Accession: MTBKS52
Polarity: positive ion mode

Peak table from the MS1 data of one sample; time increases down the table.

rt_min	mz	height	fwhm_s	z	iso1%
17.12	215.125	1.8e1	8	-	-
17.12	664.459	3.4e1	5	-	-
17.12	632.615	2.7e1	2	-	-
17.12	540.549	2.6e1	5	-	-
17.12	571.480	1.3e1	4	-	-
17.12	124.088	1.3e1	12	-	-
17.13	590.564	3.0e1	4	-	-
17.13	600.555	1.7e1	12	-	-
17.13	102.088	1.4e1	5	-	-
17.13	480.455	9.1e0	3	-	-
17.14	695.485	3.0e1	5	-	-
17.14	588.549	2.2e1	8	-	-
17.14	509.477	1.1e1	5	-	-
17.14	526.424	1.0e1	2	-	-
17.14	799.747	8.1e0	6	-	-
17.14	143.963	7.1e0	3	-	-
17.15	564.553	3.5e1	6	-	-
17.15	129.987	2.0e1	5	-	-
17.15	581.583	1.9e1	4	-	-
17.15	112.018	9.1e0	10	-	-
17.16	606.587	4.1e1	3	-	-
17.16	574.530	2.3e1	11	-	-
17.16	570.457	1.5e1	4	-	-
17.17	413.273	3.6e1	3	-	-
17.17	355.282	2.8e1	9	-	-
17.17	602.561	2.2e1	4	-	-
17.17	560.523	1.9e1	4	-	-
17.17	686.657	1.7e1	4	-	-
17.17	589.538	1.7e1	6	-	-
17.17	112.088	1.3e1	6	-	-
17.17	625.635	1.1e1	9	-	-
17.18	419.313	3.8e1	8	-	-
17.18	648.648	2.8e1	7	-	-
17.18	638.643	2.4e1	9	-	-
17.18	534.508	1.9e1	4	-	-
17.18	689.686	1.2e1	4	-	-
17.18	516.445	7.1e0	7	-	-
17.18	698.226	2.9e1	6	-	-
17.18	603.562	1.8e1	4	-	-
17.18	421.333	1.6e1	3	-	-
17.18	519.462	1.4e1	5	-	-
17.19	536.524	3.3e1	13	-	-
17.19	617.586	1.5e1	5	-	-
17.19	393.306	1.4e1	10	-	-
17.19	598.532	1.3e1	4	-	-
17.19	691.697	8.1e0	5	-	-
17.20	608.607	4.6e1	8	-	-
17.20	660.630	2.4e1	5	-	-
17.20	621.617	2.2e1	6	-	-
17.20	326.881	1.5e1	6	-	-
17.20	505.448	8.1e0	4	-	-
17.21	608.614	4.6e1	10	-	-
17.21	590.556	3.4e1	6	-	-
17.21	265.970	2.7e1	6	-	-
17.21	591.569	1.9e1	5	-	-
17.21	511.507	1.5e1	5	-	-
17.21	149.023	8.1e0	3	-	-
17.22	443.340	3.6e1	11	1	28
17.22	552.553	3.3e1	6	-	-
17.22	582.601	3.3e1	6	-	-
17.22	568.579	3.2e1	5	-	-
17.22	518.475	1.2e1	8	-	-
17.22	365.890	1.1e1	8	-	-
17.23	594.594	4.2e1	6	-	-
17.23	441.300	3.9e1	7	-	-
17.23	576.552	3.6e1	12	-	-
17.23	487.379	3.5e1	4	-	-
17.23	658.616	2.9e1	5	-	-
17.23	664.665	2.5e1	7	-	-
17.23	672.635	2.2e1	6	-	-
17.23	674.661	2.2e1	14	-	-
17.23	551.531	2.2e1	3	-	-
17.23	663.643	1.3e1	4	-	-
17.23	594.601	4.1e1	10	-	-
17.23	636.644	3.6e1	13	-	-
17.23	592.587	3.3e1	10	-	-
17.23	217.111	2.8e1	4	-	-
17.23	570.580	1.8e1	7	-	-
17.23	560.513	1.5e1	4	-	-
17.23	149.935	1.1e1	6	-	-
17.24	566.560	4.2e1	11	-	-
17.24	413.267	3.8e1	9	-	-
17.24	634.626	3.6e1	11	-	-
17.24	603.552	1.4e1	4	-	-
17.25	273.175	4.0e1	15	-	-
17.26	506.470	2.1e1	7	-	-
17.26	549.520	1.8e1	4	-	-
17.26	215.133	1.8e1	5	-	-
17.26	656.597	1.7e1	4	-	-
17.26	670.620	1.6e1	4	-	-
17.27	550.531	3.6e1	6	1	57
17.27	548.515	2.8e1	6	-	-
17.27	103.956	2.7e1	8	-	-
17.27	607.603	2.2e1	5	-	-
17.27	129.991	2.0e1	4	-	-
17.27	532.378	1.6e1	6	-	-
17.27	535.503	1.3e1	5	-	-
17.27	257.137	1.1e1	2	-	-
17.27	543.478	9.1e0	3	-	-
17.28	226.959	2.6e1	5	-	-
